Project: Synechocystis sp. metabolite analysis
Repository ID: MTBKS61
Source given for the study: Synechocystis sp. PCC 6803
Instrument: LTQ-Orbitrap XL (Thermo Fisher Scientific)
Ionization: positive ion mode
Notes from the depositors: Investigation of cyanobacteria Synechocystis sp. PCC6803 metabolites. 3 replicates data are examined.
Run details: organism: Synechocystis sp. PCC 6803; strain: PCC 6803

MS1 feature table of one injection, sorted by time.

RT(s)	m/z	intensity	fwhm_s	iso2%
709	1126.3065	3.0e4	26	-
712	493.2502	1.7e5	14	-
712	1146.9703	1.7e5	23	-
712	933.4757	1.1e5	16	-
712	241.2035	1.1e5	23	-
712	233.1495	1.1e5	16	-
712	165.0508	6.8e4	11	-
712	1347.8181	5.1e4	16	34
712	279.0936	4.7e4	17	-
712	810.9559	4.3e4	82	-
712	478.1521	4.0e4	11	-
712	855.4020	3.5e4	16	-
714	446.1801	1.4e5	11	-
714	269.1106	9.6e4	20	-
714	381.1323	6.8e4	11	-
714	247.1150	5.9e4	14	-
717	222.0406	6.6e4	15	-
717	909.9405	5.5e4	18	-
717	262.0920	4.9e4	15	-
717	609.2603	3.5e4	57	-
720	184.1444	6.5e4	30	-
720	182.0673	5.0e4	45	-
720	548.9369	3.0e4	20	-
724	244.0485	4.5e4	46	-
724	376.0600	3.8e4	19	-
727	321.1113	1.3e5	16	-
727	902.4449	5.6e4	16	-
727	317.0661	4.8e4	17	-
727	479.0933	4.2e4	13	-
727	1227.3212	3.1e4	16	-
727	235.1916	3.0e4	97	-
727	883.9133	3.0e4	17	-
730	734.2955	1.1e5	17	-
730	726.3597	6.9e4	22	-
730	582.2837	6.2e4	17	-
730	380.1219	5.1e4	13	-
730	1123.6241	3.7e4	28	-
733	1183.6442	9.8e4	16	-
733	402.1039	8.7e4	13	-
733	1774.4615	5.5e4	19	-
733	1130.5528	3.4e4	28	-
733	290.0745	3.4e4	82	-
737	272.1338	8.2e4	21	-
737	1051.5950	6.5e4	30	-
737	274.5824	6.1e4	15	-
737	255.1008	4.6e4	15	-
737	445.1386	4.2e4	21	-
737	526.2340	4.0e4	11	-
737	248.1128	3.9e4	30	-
737	314.0916	3.1e4	18	-
740	266.0920	1.8e5	18	-
740	175.5302	1.6e5	21	-
740	401.1307	1.6e5	15	-
740	1226.3401	1.4e5	15	-
740	282.0669	1.3e5	18	-
740	531.1894	1.2e5	15	-
740	393.1420	1.0e5	15	-
740	409.1169	9.0e4	15	-
740	528.1809	8.6e4	11	-
740	1148.9648	8.1e4	21	-
740	937.4651	6.8e4	18	-
740	1734.4367	5.3e4	18	-
740	1734.9387	5.2e4	18	-
740	391.0845	4.9e4	42	-
740	163.0600	4.9e4	15	-
740	323.0820	3.9e4	21	-
740	890.9386	3.8e4	51	-
740	267.0908	3.3e4	11	-
743	1722.9448	1.0e5	18	-
743	188.0573	9.2e4	21	-
743	1712.7053	7.4e4	15	-
743	176.5493	7.0e4	21	-
743	1401.1219	6.1e4	25	-
743	1110.6658	6.0e4	274	-
743	345.0767	5.4e4	21	-
743	339.0597	5.1e4	25	-
743	831.3352	4.9e4	113	-
743	1234.3351	4.6e4	12	-
743	593.1597	4.4e4	11	-
743	1233.9998	4.4e4	11	-
743	1150.6360	4.1e4	18	-
743	355.0319	4.0e4	18	-
743	625.2755	3.8e4	292	-
743	1141.9292	3.5e4	21	-
743	1154.2863	3.3e4	15	-
745	1016.4157	1.3e5	15	-
745	1713.2061	6.2e4	18	-
745	1403.1258	4.7e4	15	-
745	862.4736	4.1e4	21	-
745	1682.2470	4.0e4	8	-
745	874.4439	3.7e4	14	-
745	1728.9512	3.5e4	31	-
745	396.3945	3.0e4	18	-
748	856.4805	1.8e5	24	-
748	323.0637	1.5e5	14	-
748	350.1443	1.1e5	14	-
748	1149.9679	1.1e5	21	-
748	994.4339	9.5e4	20	-
748	204.0866	8.9e4	16	-
748	1052.0959	5.1e4	24	-
